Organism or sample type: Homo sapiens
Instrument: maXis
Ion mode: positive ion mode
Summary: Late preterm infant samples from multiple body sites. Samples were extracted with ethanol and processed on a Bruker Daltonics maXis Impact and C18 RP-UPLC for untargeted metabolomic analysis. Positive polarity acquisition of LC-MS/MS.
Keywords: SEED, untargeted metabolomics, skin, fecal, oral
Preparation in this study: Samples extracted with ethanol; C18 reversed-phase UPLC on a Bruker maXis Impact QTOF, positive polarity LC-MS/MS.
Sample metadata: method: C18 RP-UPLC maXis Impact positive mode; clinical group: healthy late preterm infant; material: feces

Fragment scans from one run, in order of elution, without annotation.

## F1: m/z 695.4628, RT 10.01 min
MZ = [89.0615, 99.0460, 113.0629, 124.0833, 133.0889, 144.0804, 145.0527, 149.0994, 150.1029, 163.1152, 165.0945, 166.0947, 177.1160, 188.1079, 210.1207, 221.1427, 247.1033, 249.1177, 250.1215, 293.1455, 294.1483, 513.4054, 514.4081, 557.4324, 558.4363, 613.3552, 657.3844, 692.4272]
relInt = [263, 272, 60, 55, 516, 357, 59, 999, 131, 108, 77, 250, 353, 136, 65, 127, 89, 396, 60, 426, 61, 298, 124, 279, 115, 59, 86, 56]

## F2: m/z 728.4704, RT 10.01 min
MZ = [89.0615, 99.0463, 113.0619, 133.0888, 144.0806, 149.0998, 150.1030, 163.1154, 166.0940, 177.1162, 188.1078, 210.1217, 221.1425, 232.1357, 247.1026, 249.1180, 250.1210, 254.1497, 293.1450, 294.1471, 513.4059, 514.4102, 557.4325, 558.4368, 657.3792, 699.3933, 701.4087, 728.4683]
relInt = [34, 39, 9, 70, 70, 136, 17, 16, 53, 57, 32, 19, 19, 16, 14, 64, 12, 10, 69, 9, 69, 26, 58, 26, 10, 12, 14, 999]

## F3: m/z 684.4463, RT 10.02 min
MZ = [89.0612, 99.0462, 133.0890, 144.0806, 149.0998, 150.1030, 163.1157, 165.0948, 166.0945, 177.1154, 188.1078, 210.1215, 221.1422, 232.1355, 247.1024, 249.1181, 250.1212, 293.1456, 294.1484, 513.4061, 514.4094, 557.4349, 558.4363, 611.3389, 613.3536, 655.3667, 657.3831, 684.4413]
relInt = [26, 30, 51, 40, 116, 14, 13, 10, 39, 34, 21, 9, 12, 8, 13, 52, 9, 56, 9, 37, 13, 31, 13, 8, 8, 16, 13, 999]

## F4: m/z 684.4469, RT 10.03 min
MZ = [89.0621, 99.0471, 113.0634, 133.0897, 144.0818, 149.1008, 150.1039, 163.1161, 165.0949, 166.0957, 177.1174, 188.1090, 210.1230, 221.1291, 221.1455, 247.1047, 249.1200, 250.1243, 293.1483, 294.1509, 513.4097, 514.4130, 557.4360, 558.4413, 613.3575, 655.3715, 657.3859, 684.4464]
relInt = [30, 35, 8, 55, 51, 130, 16, 12, 10, 33, 39, 23, 10, 10, 16, 13, 64, 9, 59, 13, 40, 13, 32, 12, 12, 16, 15, 999]

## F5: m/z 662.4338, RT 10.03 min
MZ = [89.0622, 99.0471, 113.0626, 133.0900, 144.0818, 149.1010, 150.1041, 163.1183, 166.0961, 177.1172, 188.1101, 210.1238, 221.1459, 247.1046, 249.1208, 250.1234, 293.1479, 294.1520, 513.4093, 514.4144, 557.4351, 558.4418, 569.3289, 611.3414, 613.3589, 655.3717, 657.3868, 662.4329]
relInt = [26, 26, 11, 52, 45, 125, 16, 10, 34, 33, 17, 10, 13, 11, 56, 9, 55, 12, 32, 12, 26, 10, 9, 13, 12, 26, 15, 999]

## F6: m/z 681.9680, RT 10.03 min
MZ = [89.0621, 99.0471, 133.0900, 144.0817, 149.1008, 150.1040, 163.1166, 165.0955, 166.0959, 177.1174, 188.1096, 210.1234, 221.1262, 221.1456, 232.1378, 247.1033, 249.1199, 250.1230, 293.1475, 294.1502, 365.1456, 513.4106, 514.4122, 557.4368, 558.4417, 611.3411, 655.3713, 657.3854]
relInt = [271, 229, 522, 363, 999, 128, 103, 73, 317, 377, 166, 101, 82, 124, 67, 99, 488, 89, 515, 90, 75, 385, 157, 276, 100, 68, 119, 127]

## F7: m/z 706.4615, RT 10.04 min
MZ = [89.0623, 99.0470, 113.0627, 133.0901, 144.0817, 149.1010, 150.1048, 163.1177, 166.0961, 177.1176, 188.1090, 210.1223, 221.1452, 232.1369, 247.1035, 249.1203, 250.1232, 293.1485, 294.1509, 513.4102, 514.4151, 557.4368, 558.4407, 613.3600, 657.3860, 699.3986, 701.4142, 706.4603]
relInt = [29, 29, 9, 52, 56, 129, 16, 15, 51, 45, 33, 15, 14, 11, 15, 61, 10, 69, 14, 46, 17, 40, 14, 9, 13, 20, 15, 999]

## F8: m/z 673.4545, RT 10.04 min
MZ = [89.0621, 99.0469, 113.0632, 133.0903, 144.0816, 149.1008, 150.1044, 163.1175, 165.0959, 166.0964, 177.1179, 188.1102, 189.1332, 210.1236, 221.1262, 221.1451, 247.1049, 249.1206, 293.1479, 294.1526, 513.4096, 514.4141, 557.4352, 558.4422, 569.3340, 613.3613, 655.3710, 657.3871]
relInt = [212, 240, 45, 437, 269, 999, 121, 114, 58, 219, 300, 73, 65, 72, 79, 75, 55, 330, 343, 90, 191, 64, 204, 83, 46, 65, 94, 96]

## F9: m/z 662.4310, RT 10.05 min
MZ = [89.0624, 99.0467, 133.0893, 144.0811, 149.1005, 150.1041, 163.1165, 166.0954, 177.1163, 188.1092, 210.1231, 221.1261, 221.1447, 247.1035, 249.1196, 250.1245, 293.1457, 294.1513, 513.4090, 514.4122, 557.4346, 558.4396, 611.3408, 613.3569, 655.3700, 656.3703, 657.3816, 662.4301]
relInt = [33, 35, 60, 46, 135, 14, 13, 41, 38, 13, 13, 11, 18, 10, 65, 11, 65, 13, 38, 16, 28, 13, 17, 14, 27, 11, 16, 999]

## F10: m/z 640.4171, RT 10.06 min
MZ = [89.0623, 99.0466, 113.0623, 124.0841, 133.0897, 144.0818, 149.1000, 150.1035, 165.0945, 166.0948, 177.1165, 188.1080, 221.1285, 221.1409, 247.1041, 249.1191, 250.1237, 293.1479, 294.1495, 513.4102, 514.4129, 557.4352, 567.3132, 569.3296, 611.3388, 612.3406, 613.3555, 640.4167]
relInt = [22, 32, 7, 7, 50, 38, 95, 8, 8, 27, 35, 16, 8, 10, 8, 52, 14, 42, 7, 19, 7, 18, 12, 11, 25, 8, 13, 999]

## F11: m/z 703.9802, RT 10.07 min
MZ = [89.0618, 99.0463, 113.0606, 133.0897, 134.0935, 144.0813, 149.1003, 150.1027, 163.1156, 166.0955, 175.1173, 177.1177, 188.1079, 210.1204, 221.1451, 247.1044, 249.1182, 293.1467, 294.1502, 365.1465, 513.4088, 514.4101, 557.4337, 558.4417, 613.3510, 657.3837, 699.3958, 701.4117]
relInt = [260, 230, 89, 481, 62, 337, 999, 103, 120, 327, 67, 353, 189, 111, 173, 114, 478, 574, 84, 172, 311, 151, 235, 90, 78, 124, 112, 95]

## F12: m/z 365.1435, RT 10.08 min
MZ = [105.0375, 147.1228, 157.1040, 159.1178, 189.0115, 243.1060, 365.1432]
relInt = [80, 47, 112, 98, 55, 70, 999]

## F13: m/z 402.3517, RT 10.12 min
MZ = [81.0702, 83.0854, 105.0325, 107.0486, 108.0572, 109.0641, 123.0450, 136.0533, 137.0603, 138.0668, 139.0723, 149.0546, 149.0963, 150.0680, 151.0741, 159.0791, 163.0769, 164.0798, 177.0583, 177.0922, 178.0981, 191.1073, 192.1145, 206.1314, 399.3094, 400.3137, 400.3580, 402.3521]
relInt = [27, 44, 25, 33, 38, 30, 41, 378, 999, 444, 49, 24, 54, 116, 35, 24, 129, 37, 34, 737, 85, 56, 49, 33, 70, 99, 40, 453]

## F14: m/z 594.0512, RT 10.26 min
MZ = [99.0809, 117.0922, 174.0727, 175.0701, 203.0947, 204.0897, 209.0316, 232.1145, 233.1120, 247.0479, 249.0626, 251.0567, 261.1340, 290.1550, 305.0908, 307.1047, 365.1453, 389.2534, 423.1892, 425.1854, 447.2936, 481.2313, 505.3368, 539.2709, 563.3745, 590.4016, 590.7354, 591.0696]
relInt = [142, 139, 495, 245, 332, 169, 266, 343, 233, 286, 429, 155, 146, 150, 276, 332, 267, 156, 161, 152, 253, 264, 337, 188, 428, 324, 999, 566]

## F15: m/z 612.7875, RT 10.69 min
MZ = [79.0641, 81.0320, 87.0436, 99.0804, 101.0944, 108.0854, 115.0758, 117.0909, 137.1068, 157.1220, 166.1288, 175.1330, 186.1235, 195.1479, 233.1759, 255.1590, 291.2186, 331.2112, 371.2376, 387.2371, 389.2489, 429.2836, 447.2918, 487.3256, 505.3359, 506.3372, 563.3773, 564.3762]
relInt = [118, 125, 750, 665, 127, 801, 546, 819, 496, 733, 388, 999, 120, 249, 434, 172, 129, 158, 101, 99, 474, 139, 523, 132, 404, 125, 528, 106]

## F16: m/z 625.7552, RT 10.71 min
MZ = [117.0912, 155.0783, 174.0719, 175.0704, 203.0936, 204.0906, 232.1138, 233.1135, 249.0625, 261.1360, 262.1324, 290.1572, 351.9607, 393.9723, 413.9776, 415.9694, 455.9870, 475.9900, 477.9893, 539.2675, 540.0032, 541.0104, 558.0139, 559.0192, 597.3143, 622.0297, 623.0311, 624.0318]
relInt = [27, 78, 120, 53, 153, 49, 134, 71, 56, 74, 38, 52, 27, 36, 33, 29, 42, 41, 66, 38, 144, 90, 37, 37, 32, 950, 999, 185]

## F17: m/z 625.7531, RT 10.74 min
MZ = [117.0896, 155.0795, 161.0830, 174.0717, 175.0709, 203.0924, 204.0920, 232.1134, 233.1110, 249.0623, 251.0572, 261.1359, 262.1342, 290.1566, 307.1025, 393.9712, 413.9774, 415.9731, 423.1866, 475.9966, 477.9904, 540.0046, 541.0076, 558.0218, 597.3144, 622.0289, 623.0322, 624.0341]
relInt = [33, 94, 27, 134, 53, 146, 33, 110, 73, 51, 29, 67, 46, 31, 29, 38, 28, 28, 32, 43, 48, 104, 82, 47, 30, 861, 999, 160]

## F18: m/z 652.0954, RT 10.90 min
MZ = [117.0909, 174.0729, 175.0717, 203.0942, 204.0923, 209.0323, 232.1125, 247.0472, 249.0639, 261.1346, 291.1586, 307.1050, 337.1071, 347.1339, 365.1484, 367.1442, 423.1894, 447.2965, 481.2328, 505.3349, 539.2697, 563.3814, 597.3123, 621.4158, 648.4455, 648.7781, 649.1127, 649.4471]
relInt = [131, 470, 169, 379, 182, 213, 338, 286, 290, 242, 109, 271, 423, 138, 193, 129, 213, 153, 183, 229, 174, 125, 181, 264, 564, 999, 455, 121]

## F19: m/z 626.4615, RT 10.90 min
MZ = [79.0631, 87.0440, 99.0807, 108.0871, 115.0754, 117.0914, 137.1081, 157.1225, 175.1346, 232.1167, 394.9727, 477.9895, 478.9918, 540.0049, 541.0087, 542.0096, 559.0171, 622.0244, 623.0316, 624.0367]
relInt = [21, 46, 45, 63, 68, 139, 26, 58, 93, 26, 22, 37, 37, 21, 97, 20, 26, 38, 999, 219]

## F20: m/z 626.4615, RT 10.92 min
MZ = [87.0446, 99.0807, 101.0954, 108.0849, 115.0752, 117.0915, 118.0956, 157.1246, 175.1326, 176.1383, 233.1728, 456.9888, 477.9891, 478.9954, 540.0096, 541.0063, 542.0048, 559.0154, 622.0229, 623.0313, 624.0327]
relInt = [95, 74, 23, 37, 67, 212, 28, 43, 123, 23, 33, 24, 26, 34, 31, 88, 20, 40, 30, 999, 247]

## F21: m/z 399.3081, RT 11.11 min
MZ = [121.1020, 135.1167, 137.1296, 161.1308, 396.4225, 397.4200, 399.3051]
relInt = [73, 75, 50, 100, 283, 99, 999]

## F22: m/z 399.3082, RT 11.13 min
MZ = [105.0350, 396.4219, 397.3864, 397.4278, 399.3083]
relInt = [50, 109, 59, 65, 999]

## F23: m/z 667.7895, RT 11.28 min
MZ = [99.0786, 117.0914, 174.0730, 175.0706, 175.1344, 203.0924, 204.0908, 232.1159, 233.1127, 247.0464, 249.0638, 261.1349, 307.1016, 331.2086, 365.1478, 380.2477, 389.2529, 409.2671, 438.2901, 438.7925, 447.2915, 467.3080, 496.3283, 505.3342, 563.3775, 597.3130, 621.4133, 667.7916]
relInt = [61, 92, 98, 46, 63, 102, 61, 146, 72, 51, 98, 109, 62, 49, 65, 74, 106, 65, 84, 52, 148, 75, 69, 88, 142, 65, 124, 999]

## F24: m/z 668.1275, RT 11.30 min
MZ = [115.0756, 117.0918, 155.0793, 174.0722, 175.1314, 186.1243, 203.0933, 232.1142, 249.0639, 261.1378, 290.1584, 305.0941, 351.2230, 365.1467, 371.2399, 380.2495, 389.2529, 409.2676, 438.2863, 438.7939, 447.2912, 467.3070, 505.3357, 525.3527, 563.3758, 621.4172, 622.4206, 668.1253]
relInt = [92, 124, 148, 119, 81, 78, 193, 121, 131, 112, 82, 71, 69, 102, 73, 98, 140, 146, 194, 81, 158, 119, 150, 85, 162, 159, 68, 999]

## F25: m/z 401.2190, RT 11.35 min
MZ = [105.0315, 117.9592, 147.1171, 191.1441, 248.0687, 271.1076, 325.1487, 352.6807, 353.1825, 353.6769, 354.1803, 399.2517, 399.3081]
relInt = [57, 57, 110, 64, 80, 62, 48, 219, 103, 152, 57, 71, 999]

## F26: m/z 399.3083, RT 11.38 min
MZ = [115.9653, 248.0691, 352.6814, 399.3081]
relInt = [57, 52, 124, 999]

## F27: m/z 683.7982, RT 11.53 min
MZ = [115.0748, 117.0913, 155.0751, 157.1047, 174.0728, 175.0685, 175.1353, 186.1248, 203.0939, 232.1119, 233.1086, 233.1769, 261.1352, 262.1333, 290.1576, 380.2463, 389.2478, 409.2683, 438.2918, 447.2950, 467.2997, 496.8332, 505.3374, 525.3473, 563.3695, 621.4207, 679.4559, 680.4689]
relInt = [396, 462, 420, 500, 999, 410, 537, 355, 713, 908, 343, 341, 455, 310, 355, 372, 372, 775, 870, 849, 539, 396, 465, 370, 524, 339, 322, 381]

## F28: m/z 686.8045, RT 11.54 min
MZ = [87.0444, 99.0793, 115.0746, 117.0924, 155.0806, 174.0723, 175.0701, 186.1264, 203.0940, 204.0925, 232.1143, 233.1128, 249.0604, 261.1360, 290.1574, 365.1484, 380.2481, 389.2519, 409.2695, 438.2907, 447.2944, 467.3120, 496.3278, 505.3383, 563.3755, 621.4166, 679.4628, 686.8052]
relInt = [87, 83, 65, 99, 96, 183, 67, 61, 117, 64, 158, 110, 68, 137, 96, 69, 65, 86, 84, 82, 99, 69, 78, 104, 103, 132, 136, 999]

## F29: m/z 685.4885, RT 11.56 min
MZ = [99.0810, 115.0750, 117.0902, 155.0781, 157.1033, 174.0715, 175.1348, 203.0952, 232.1132, 233.1133, 249.0661, 261.1357, 290.1599, 313.1978, 380.2464, 389.2502, 390.2496, 409.2679, 438.2892, 438.7884, 447.2940, 467.3090, 496.3285, 505.3348, 525.3488, 563.3802, 621.4189, 679.4558]
relInt = [353, 411, 609, 540, 421, 966, 510, 891, 778, 475, 510, 839, 367, 348, 355, 539, 451, 395, 616, 350, 999, 736, 451, 574, 386, 515, 552, 773]

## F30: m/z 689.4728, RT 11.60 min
MZ = [155.0793, 174.0733, 175.0693, 203.0955, 204.0912, 232.1138, 233.1144, 247.0454, 249.0599, 261.1354, 307.1064, 365.1433, 389.2462, 423.1939, 447.2931, 481.2374, 505.3388, 539.2719, 563.3798, 597.3132, 621.4227, 622.4213, 655.3510, 679.4646, 686.8037, 687.1397, 687.4746, 687.8074]
relInt = [52, 62, 35, 50, 37, 101, 53, 43, 38, 78, 88, 59, 54, 37, 42, 45, 42, 51, 44, 47, 45, 35, 38, 49, 703, 999, 657, 258]

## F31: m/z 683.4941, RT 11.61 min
MZ = [117.0912, 174.0734, 175.1326, 186.1265, 203.0938, 232.1142, 261.1357, 313.2014, 342.2224, 366.1378, 380.2488, 380.7484, 389.2460, 409.2690, 409.7724, 438.2892, 438.7937, 447.2958, 467.3079, 467.8116, 496.3379, 496.8344, 505.3366, 525.3540, 554.3776, 563.3769, 621.4207, 679.4576]
relInt = [810, 350, 447, 512, 882, 651, 415, 457, 340, 504, 999, 383, 840, 838, 574, 450, 758, 810, 502, 490, 398, 345, 696, 691, 422, 696, 470, 935]

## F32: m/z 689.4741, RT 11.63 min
MZ = [117.0901, 174.0736, 175.0712, 203.0914, 204.0903, 209.0335, 232.1140, 249.0630, 261.1343, 307.1072, 365.1460, 367.1423, 389.2523, 423.1905, 447.2863, 481.2266, 505.3379, 539.2579, 563.3752, 597.3087, 621.4124, 655.3540, 679.4542, 680.4663, 686.8042, 687.1411, 687.4735, 687.8096]
relInt = [32, 67, 43, 73, 48, 46, 43, 58, 53, 45, 54, 32, 46, 33, 41, 41, 41, 26, 29, 42, 67, 38, 49, 37, 784, 999, 562, 226]

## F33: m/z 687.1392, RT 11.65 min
MZ = [117.0907, 155.0805, 157.1236, 174.0744, 175.1340, 203.0931, 232.1149, 233.1147, 233.1736, 307.1034, 351.2256, 365.1518, 371.2422, 380.2427, 389.2518, 409.2661, 438.2850, 447.2966, 467.3051, 496.3331, 505.3327, 506.3365, 539.2739, 563.3751, 621.4180, 622.4224, 679.4590, 687.1385]
relInt = [103, 52, 49, 93, 53, 97, 107, 48, 44, 49, 50, 44, 51, 65, 100, 66, 68, 100, 86, 71, 103, 56, 46, 108, 80, 48, 139, 999]

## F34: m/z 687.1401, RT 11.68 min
MZ = [117.0912, 155.0790, 174.0730, 203.0928, 232.1142, 233.1147, 233.1746, 249.0624, 261.1367, 307.1051, 313.2013, 331.2083, 380.2471, 389.2524, 409.2684, 409.7784, 423.1854, 438.2816, 447.2960, 467.3128, 505.3348, 506.3346, 525.3492, 563.3807, 621.4226, 679.4630, 680.4712, 687.1411]
relInt = [139, 35, 73, 34, 42, 37, 50, 49, 33, 32, 41, 32, 51, 101, 108, 57, 44, 47, 84, 82, 65, 33, 42, 92, 108, 120, 35, 999]

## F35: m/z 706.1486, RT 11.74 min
MZ = [117.0915, 155.0804, 175.1350, 186.1231, 232.1145, 261.1386, 290.1581, 331.2070, 365.1362, 366.1371, 371.2537, 380.2426, 389.2521, 409.2665, 409.7644, 438.2867, 447.2901, 467.3091, 467.8153, 496.3286, 505.3313, 525.3514, 554.3688, 563.3807, 621.4149, 679.4619, 680.4697, 706.1493]
relInt = [68, 54, 72, 48, 105, 52, 46, 47, 380, 46, 52, 63, 58, 65, 84, 65, 123, 77, 76, 48, 44, 49, 65, 87, 97, 92, 47, 999]

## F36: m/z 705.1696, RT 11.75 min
MZ = [115.0748, 117.0903, 155.0782, 157.1229, 203.0936, 232.1153, 233.1784, 261.1312, 351.2238, 365.1375, 366.1414, 371.2426, 380.2490, 389.2524, 409.2686, 438.2898, 438.7908, 447.2933, 467.3071, 496.3361, 496.8361, 505.3375, 525.3561, 554.3755, 563.3754, 621.4193, 679.4592, 680.4651]
relInt = [133, 152, 146, 142, 201, 184, 136, 135, 165, 999, 153, 168, 211, 282, 241, 446, 167, 345, 216, 163, 131, 318, 149, 216, 237, 256, 225, 168]

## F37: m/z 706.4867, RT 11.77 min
MZ = [99.0795, 117.0910, 157.1047, 157.1208, 174.0714, 175.1330, 186.1238, 203.0928, 247.0467, 249.0676, 342.2176, 365.1372, 366.1451, 380.2445, 389.2520, 409.2668, 409.7691, 438.2862, 447.2965, 467.3070, 496.3344, 505.3357, 563.3741, 621.4180, 622.4196, 679.4584, 680.4615, 706.4860]
relInt = [36, 60, 43, 34, 65, 97, 40, 43, 36, 35, 44, 201, 54, 64, 77, 60, 35, 86, 100, 74, 74, 62, 55, 96, 40, 88, 35, 999]

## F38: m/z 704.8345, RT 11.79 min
MZ = [99.0806, 117.0911, 175.1343, 186.1233, 203.0939, 215.1472, 313.2005, 331.2097, 365.1367, 371.2401, 380.2469, 389.2511, 409.2684, 409.7702, 438.2905, 447.2962, 467.3091, 467.8143, 496.3275, 496.8329, 505.3339, 525.3597, 525.8461, 563.3821, 583.9023, 621.4214, 622.4230, 679.4611]
relInt = [246, 625, 549, 221, 262, 275, 313, 259, 999, 221, 453, 528, 600, 282, 828, 562, 729, 231, 378, 224, 536, 354, 287, 358, 272, 464, 253, 718]

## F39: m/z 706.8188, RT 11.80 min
MZ = [117.0912, 157.1022, 175.1335, 186.1221, 215.1440, 233.1737, 249.0644, 365.1371, 380.2505, 380.7497, 389.2536, 409.2689, 409.7685, 438.2908, 438.7920, 447.2933, 467.3076, 467.8129, 496.3322, 496.8345, 505.3295, 525.3533, 554.3702, 563.3761, 621.4190, 679.4586, 680.4609, 706.8200]
relInt = [76, 50, 80, 61, 62, 46, 45, 215, 100, 43, 102, 150, 52, 99, 53, 96, 132, 49, 102, 62, 100, 91, 70, 117, 92, 123, 48, 999]

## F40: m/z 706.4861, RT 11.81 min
MZ = [99.0805, 117.0893, 157.1004, 174.0716, 175.1338, 186.1253, 233.1740, 261.1339, 313.1993, 331.2091, 365.1372, 380.2474, 389.2518, 409.2680, 409.7687, 438.2859, 447.2958, 467.3076, 496.3285, 496.8316, 505.3325, 506.3399, 525.3484, 554.3755, 563.3792, 621.4205, 679.4557, 706.4854]
relInt = [22, 41, 24, 27, 32, 25, 25, 31, 23, 28, 107, 35, 51, 67, 27, 64, 56, 55, 38, 31, 56, 30, 41, 28, 49, 66, 45, 999]

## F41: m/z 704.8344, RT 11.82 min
MZ = [99.0805, 117.0907, 155.0782, 175.1340, 186.1257, 233.1724, 331.2103, 351.2244, 365.1391, 380.2497, 380.7469, 389.2534, 409.2689, 409.7672, 438.2887, 447.2908, 467.3102, 467.8135, 496.3305, 496.8272, 505.3339, 506.3390, 525.3504, 554.3712, 563.3787, 564.3735, 621.4148, 679.4605]
relInt = [435, 492, 245, 397, 317, 246, 321, 260, 999, 292, 241, 385, 643, 379, 670, 707, 468, 302, 477, 258, 607, 247, 376, 334, 511, 258, 566, 624]

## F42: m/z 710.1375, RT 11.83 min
MZ = [174.0708, 175.1336, 204.0886, 209.0346, 232.1121, 249.0628, 261.1383, 307.1093, 319.1802, 365.1357, 366.1403, 367.1482, 423.1884, 424.1881, 447.2908, 563.3836, 597.3088, 621.4235, 655.3488, 679.4529, 706.1542, 706.3921, 706.4847, 706.8210, 706.9222, 707.1530, 707.4915, 707.8185]
relInt = [47, 28, 27, 47, 32, 53, 30, 50, 29, 227, 43, 25, 27, 28, 37, 51, 53, 42, 50, 39, 90, 33, 992, 999, 26, 574, 254, 76]

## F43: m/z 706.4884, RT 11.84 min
MZ = [99.0815, 117.0917, 157.1045, 174.0724, 175.1336, 232.1155, 233.1112, 313.1993, 331.2159, 365.1378, 371.2441, 380.2472, 389.2543, 409.2701, 438.2882, 438.7908, 447.2913, 467.3075, 496.3358, 496.8316, 505.3392, 506.3401, 525.3558, 563.3765, 621.4191, 679.4587, 680.4728, 706.4861]
relInt = [39, 33, 31, 31, 38, 32, 25, 25, 31, 93, 27, 51, 36, 66, 62, 29, 79, 47, 36, 42, 56, 26, 42, 55, 59, 55, 28, 999]

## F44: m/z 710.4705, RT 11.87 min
MZ = [99.0805, 117.0919, 155.0792, 175.0728, 203.0934, 232.1162, 247.0450, 249.0615, 251.0612, 261.1372, 307.1048, 365.1390, 366.1421, 367.1449, 423.1912, 447.2880, 481.2298, 505.3263, 563.3770, 621.4172, 655.3509, 679.4557, 706.4875, 706.8198, 707.1558, 707.4905, 707.8226, 708.1652]
relInt = [51, 43, 43, 43, 99, 47, 47, 64, 55, 67, 75, 166, 67, 49, 48, 47, 49, 77, 60, 66, 71, 61, 196, 999, 849, 444, 175, 57]

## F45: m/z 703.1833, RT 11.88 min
MZ = [117.0906, 157.1222, 175.1336, 313.2009, 351.2301, 365.1362, 371.2437, 380.2435, 380.7485, 389.2509, 409.2689, 409.7679, 438.2891, 438.7931, 447.2925, 467.3076, 467.8086, 496.3303, 496.8339, 505.3344, 506.3413, 525.3528, 525.8511, 554.8756, 563.3793, 621.4180, 679.4622, 680.4702]
relInt = [999, 398, 510, 441, 383, 591, 483, 686, 320, 633, 759, 461, 935, 839, 959, 862, 428, 638, 372, 679, 343, 480, 411, 352, 806, 771, 899, 406]

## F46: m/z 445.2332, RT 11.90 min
MZ = [177.0238, 179.0688, 259.0355, 315.0932, 333.1043, 371.1618, 389.1704, 443.2623, 443.3346, 445.2308]
relInt = [37, 76, 76, 116, 80, 42, 158, 57, 999, 354]

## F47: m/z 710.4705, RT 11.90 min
MZ = [99.0798, 117.0899, 157.1211, 174.0725, 175.0703, 203.0974, 232.1146, 247.0470, 249.0633, 307.1062, 365.1392, 366.1392, 367.1426, 447.2914, 505.3363, 563.3789, 597.3108, 621.4246, 655.3591, 679.4604, 706.4851, 706.7144, 706.8190, 707.1518, 707.4890, 707.8229, 708.1559, 710.4692]
relInt = [48, 49, 36, 45, 48, 32, 52, 52, 44, 51, 161, 49, 34, 41, 42, 48, 35, 70, 41, 58, 168, 37, 999, 746, 320, 124, 46, 37]

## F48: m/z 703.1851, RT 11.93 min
MZ = [117.0909, 175.1335, 313.1985, 351.2248, 365.1384, 371.2418, 380.2459, 380.7533, 389.2513, 409.2678, 409.7682, 438.2903, 438.7914, 447.2949, 467.3091, 467.8128, 468.3140, 496.3317, 496.8389, 505.3333, 525.3527, 525.8520, 554.3718, 563.3753, 583.3959, 621.4186, 679.4611, 680.4641]
relInt = [500, 474, 241, 390, 460, 300, 597, 411, 768, 907, 468, 999, 462, 791, 687, 490, 276, 772, 380, 626, 531, 295, 351, 412, 395, 460, 679, 278]

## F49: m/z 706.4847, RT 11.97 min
MZ = [117.0910, 157.1223, 175.1332, 186.1241, 249.0643, 313.2018, 331.2108, 365.1366, 371.2409, 380.2467, 389.2513, 409.2683, 409.7694, 438.2874, 438.7900, 447.2930, 467.3068, 467.8097, 496.3312, 496.8310, 505.3347, 525.3522, 554.3773, 563.3757, 583.3950, 621.4183, 679.4583, 706.4860]
relInt = [49, 21, 32, 31, 23, 28, 23, 92, 30, 41, 53, 49, 23, 69, 33, 64, 59, 35, 48, 21, 54, 41, 27, 42, 24, 59, 58, 999]

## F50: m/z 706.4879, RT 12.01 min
MZ = [99.0803, 117.0908, 175.1311, 186.1240, 313.1999, 331.2092, 351.2306, 365.1372, 366.1414, 371.2411, 380.2479, 380.7501, 389.2538, 409.2692, 438.2888, 438.7920, 447.2920, 467.3114, 496.3282, 496.8342, 505.3347, 525.3525, 525.8583, 554.3742, 563.3760, 621.4175, 679.4609, 706.4852]
relInt = [23, 35, 24, 26, 20, 21, 25, 95, 27, 21, 43, 19, 46, 56, 48, 32, 72, 80, 43, 24, 54, 33, 27, 27, 47, 47, 59, 999]

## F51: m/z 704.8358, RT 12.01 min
MZ = [99.0805, 117.0914, 157.1206, 175.1332, 186.1238, 232.1164, 313.1992, 351.2262, 365.1373, 380.2477, 389.2533, 409.2700, 409.7713, 438.2885, 438.7929, 447.2927, 467.3117, 467.8155, 496.3286, 496.8319, 505.3373, 525.3510, 554.3738, 554.8770, 563.3784, 621.4150, 679.4575, 680.4662]
relInt = [247, 409, 279, 292, 364, 243, 234, 448, 999, 660, 432, 599, 230, 886, 266, 828, 750, 317, 610, 355, 546, 414, 269, 233, 492, 569, 493, 280]

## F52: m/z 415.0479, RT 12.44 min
MZ = [105.0331, 106.0370, 148.9890, 149.0598, 150.0632, 150.9852, 168.9916, 176.9995, 194.9722, 195.0121, 212.9836, 213.9878, 220.9939, 230.9952, 239.0008, 240.0064, 257.0104, 265.0146, 283.0269, 284.0323, 285.0094, 343.0227]
relInt = [400, 30, 24, 999, 138, 91, 27, 27, 29, 48, 156, 35, 29, 88, 222, 20, 75, 50, 235, 42, 26, 26]
